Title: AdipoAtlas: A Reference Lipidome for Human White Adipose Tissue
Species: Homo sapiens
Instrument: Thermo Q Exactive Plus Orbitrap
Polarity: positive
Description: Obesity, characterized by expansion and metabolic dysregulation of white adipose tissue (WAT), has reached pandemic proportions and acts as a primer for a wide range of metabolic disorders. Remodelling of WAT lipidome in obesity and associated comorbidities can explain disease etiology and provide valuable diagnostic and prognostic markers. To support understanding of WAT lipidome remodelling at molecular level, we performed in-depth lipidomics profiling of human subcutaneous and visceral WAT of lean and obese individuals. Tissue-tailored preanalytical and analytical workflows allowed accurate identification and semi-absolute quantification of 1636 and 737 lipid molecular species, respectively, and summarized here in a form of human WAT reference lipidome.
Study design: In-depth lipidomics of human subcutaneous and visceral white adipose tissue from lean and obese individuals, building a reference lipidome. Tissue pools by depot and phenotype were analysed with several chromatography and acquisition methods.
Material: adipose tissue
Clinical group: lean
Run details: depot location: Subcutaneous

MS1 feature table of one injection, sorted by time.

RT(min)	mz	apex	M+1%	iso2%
3.45	203.107	7.4e5	15	-
3.47	249.185	1.3e6	-	-
3.47	161.096	7.4e5	-	-
3.48	277.180	1.7e6	18	-
3.49	221.117	4.5e6	14	-
3.49	322.238	2.3e6	-	-
3.50	214.084	7.7e5	-	-
3.50	214.094	5.9e5	-	-
3.57	233.211	1.4e6	13	-
3.58	436.296	5.4e5	36	-
3.60	452.322	7.1e5	26	-
3.60	411.258	7.0e5	-	-
3.60	305.168	6.7e5	-	-
3.60	388.212	6.0e5	-	-
3.61	277.237	5.3e5	15	-
3.62	163.075	3.9e6	12	-
3.63	343.154	2.5e6	23	-
3.63	360.180	1.1e6	-	-
3.63	119.086	7.4e5	10	-
3.69	284.222	8.0e5	-	-
3.70	214.084	8.2e5	-	-
3.72	372.274	5.8e5	-	-
3.72	371.327	5.7e5	30	-
3.74	309.206	2.4e6	20	-
3.75	312.230	2.2e6	17	-
3.77	200.201	5.9e6	-	-
3.77	155.047	2.7e6	4	-
3.77	516.259	5.9e5	-	-
3.77	433.177	5.8e5	29	29
3.77	301.216	5.5e5	-	-
3.79	214.084	7.3e5	-	-
3.81	201.204	7.2e5	-	-
3.84	247.227	1.8e6	-	-
3.84	440.358	7.0e5	-	-
3.85	291.253	9.1e5	-	-
3.86	264.253	7.3e5	17	-
3.87	214.084	7.8e5	-	-
3.88	352.306	7.4e5	-	-
3.88	455.284	6.4e5	-	-
3.88	273.221	5.7e5	24	-
